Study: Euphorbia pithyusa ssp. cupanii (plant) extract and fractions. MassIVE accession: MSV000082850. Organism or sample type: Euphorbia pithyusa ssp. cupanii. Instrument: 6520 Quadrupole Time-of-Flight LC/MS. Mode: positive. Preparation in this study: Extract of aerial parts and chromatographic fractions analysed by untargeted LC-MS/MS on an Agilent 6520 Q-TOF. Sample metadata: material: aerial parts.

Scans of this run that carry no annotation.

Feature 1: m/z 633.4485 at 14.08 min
strong (>30%): 317.224
medium (5-30%): 271.217 299.213 317.257 318.231 243.221 271.233 317.271 123.127
weak (<5%): 109.110 215.155 175.125 161.071 139.087 121.113 199.163 299.225 253.212

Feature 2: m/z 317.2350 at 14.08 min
strong (>30%): 149.071 131.095 95.095 93.080 225.173 123.128 81.079 105.079 135.092 145.112 169.112 93.088
medium (5-30%): 169.126 149.094 145.077 173.146 123.140 145.122

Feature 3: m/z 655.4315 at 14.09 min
strong (>30%): 339.217
medium (5-30%): 339.233 339.253
weak (<5%): 121.082 339.280 121.118 339.296 340.219 121.095

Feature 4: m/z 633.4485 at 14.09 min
strong (>30%): 317.235 271.228 123.131
medium (5-30%): 299.223 299.237 81.083 135.133 161.078 149.113 317.284 253.219 165.109 227.200 231.157
weak (<5%): 271.244 203.167 123.142 137.074

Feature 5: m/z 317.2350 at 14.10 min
strong (>30%): 81.082 91.068 123.133
medium (5-30%): 105.084 213.184 211.151 185.116 83.100 143.104 91.086 123.143 81.104
weak (<5%): 185.130 211.171 143.112 105.102 133.080 91.109

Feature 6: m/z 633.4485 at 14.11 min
strong (>30%): 317.221
medium (5-30%): 317.236 271.216 299.210 123.126 317.256 243.219 213.172 243.229 95.060
weak (<5%): 95.094 391.155 201.138 225.173 300.217 137.069 93.080 159.128

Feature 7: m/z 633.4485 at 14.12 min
strong (>30%): 317.235
medium (5-30%): 299.223 271.228 123.132 317.266 149.111 227.197
weak (<5%): 317.281 271.245 253.220 161.076 197.152 83.097 201.146 199.166 318.239 213.184 243.231

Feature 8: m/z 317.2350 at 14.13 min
strong (>30%): 57.080 81.082 97.078 93.081 117.084 95.102 171.136 93.088 109.116
medium (5-30%): 117.096 95.117 157.117 109.128 81.100 303.093 93.101 117.104 93.108

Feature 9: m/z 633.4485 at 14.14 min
strong (>30%): 317.235 299.223
medium (5-30%): 271.228 317.249 123.131 317.268 149.114 69.081 81.083 299.238 318.240
weak (<5%): 271.240 317.283 213.183 161.076 183.133 197.119 317.210

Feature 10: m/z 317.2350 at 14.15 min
strong (>30%): 81.082 123.131 121.079 184.107 105.084 215.126
medium (5-30%): 91.067 83.097 135.095 184.123 215.137 69.081 123.143 165.108 81.103 165.116 105.102 121.099

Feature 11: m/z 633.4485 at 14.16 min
strong (>30%): 317.220
medium (5-30%): 299.209 271.215 123.126 317.252 253.203 109.111
weak (<5%): 317.267 299.223 121.111 81.078 149.106 243.221 299.243 193.093 317.280 215.151 318.227

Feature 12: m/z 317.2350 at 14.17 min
strong (>30%): 81.078 95.094 105.079
medium (5-30%): 91.063 133.072 123.126 131.095 130.088 67.062 105.089 69.078 129.078 103.063 55.025 147.124 83.095 191.153 95.100

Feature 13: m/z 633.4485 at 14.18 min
strong (>30%): 317.222
medium (5-30%): 123.126 299.211 271.216 317.255 81.079 253.205
weak (<5%): 317.271 123.137 121.112 149.106 281.201 183.128 271.231 317.300 123.147 243.220 201.137

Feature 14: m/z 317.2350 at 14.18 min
strong (>30%): 81.079 67.063 105.080 93.080 123.126
medium (5-30%): 55.062 121.111 115.063 57.078 142.087 117.078 185.159 133.074 123.134 95.094 151.119 145.109 129.080

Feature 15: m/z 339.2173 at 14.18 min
strong (>30%): 62.990
medium (5-30%): 120.857 333.080 120.864 218.884 333.096

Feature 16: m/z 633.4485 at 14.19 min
strong (>30%): 317.222
medium (5-30%): 271.217 123.126 299.212 253.206 317.256 317.271
weak (<5%): 271.229 149.107 123.137 121.110 281.200 81.079 109.111 318.224 161.069 271.249 299.245

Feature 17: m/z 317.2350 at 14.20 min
strong (>30%): 81.079 123.126
medium (5-30%): 129.080 69.078 81.086 55.062 79.063 67.063 119.095 168.105 209.141 115.065 145.074 93.078 145.111 109.111 142.087 91.063

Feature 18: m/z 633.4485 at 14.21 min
strong (>30%): 317.222
medium (5-30%): 123.126 299.211 271.216 317.254 253.206 149.106 121.111
weak (<5%): 317.271 81.078 281.202 197.143 243.220 123.148 215.154 201.137 253.220 299.244

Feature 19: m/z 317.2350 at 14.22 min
strong (>30%): 81.079 67.064 105.080
medium (5-30%): 69.079 81.086 123.127 81.096 93.080 91.063 135.130 57.078 145.074 95.093 229.170 183.088 93.087 161.144
weak (<5%): 123.090

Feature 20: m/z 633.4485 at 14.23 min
strong (>30%): 317.235
medium (5-30%): 123.132 271.228 299.224 253.216 317.268
weak (<5%): 121.115 149.113 317.284 123.140 281.213 183.135 318.236 215.163 83.098 199.166 227.200 123.154

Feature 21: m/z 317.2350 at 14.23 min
strong (>30%): 81.083 123.131 69.081 95.098 105.083 145.081
medium (5-30%): 183.133 81.091 111.058 93.085 81.099 197.151 95.107 129.081 149.112 211.129 55.065 173.147

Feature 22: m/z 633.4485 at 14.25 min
strong (>30%): 317.234 271.228
medium (5-30%): 123.132 317.253 299.221 121.115 243.232 318.238 123.140 253.218 191.163 149.112 131.100
weak (<5%): 177.109 133.117 165.108 124.137 161.077

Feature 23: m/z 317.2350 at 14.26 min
strong (>30%): 81.082 83.098 55.065 133.081 197.152 147.133 55.071 93.083 81.092
medium (5-30%): 169.117 123.132 121.080 133.093 72.007 93.090 169.126 81.100 55.079

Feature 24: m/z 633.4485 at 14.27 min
strong (>30%): 317.235
medium (5-30%): 271.228 299.220 123.131 253.216 107.099 317.269 157.115 149.114 145.117 177.109 123.144 119.101 225.182 219.154 243.231 499.288 299.238

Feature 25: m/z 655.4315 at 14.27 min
strong (>30%): 339.217
medium (5-30%): 357.159 85.078 339.254 340.222 539.258 138.113 357.432
weak (<5%): 138.121 539.273 85.089 514.341 339.705 339.297 581.512 357.444 514.355 339.996

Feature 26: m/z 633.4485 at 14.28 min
strong (>30%): 317.235 95.098
medium (5-30%): 123.133 317.255 339.214 133.078 215.166 145.079 81.081 177.069 201.146 339.224 55.065 199.166 123.145 281.235 161.112 133.089

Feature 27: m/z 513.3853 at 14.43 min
strong (>30%): 314.229 327.239 397.277 94.047 299.207 135.087 146.080 230.171 71.059 189.097 187.122
medium (5-30%): 398.291 94.055 71.067 216.157 327.265 314.247 189.109

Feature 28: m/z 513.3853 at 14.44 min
strong (>30%): 455.319 398.286 327.240 326.234 299.207 314.234 95.050 257.165 159.088 495.351 299.249 299.216 425.310 189.098 93.039
medium (5-30%): 359.382 298.204 462.411

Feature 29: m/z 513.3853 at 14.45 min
strong (>30%): 299.209 314.228 327.238 455.321 398.289
medium (5-30%): 425.314 79.064 349.222 189.096 495.345 327.255 286.206 327.271 340.236 113.068 425.325 370.253 314.260

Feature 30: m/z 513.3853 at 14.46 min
strong (>30%): 327.237 314.228 299.206 187.118 107.056
medium (5-30%): 189.135 118.047 94.048 411.294 326.229 327.251 217.129 189.099 187.130 314.262 107.068 241.163 176.088
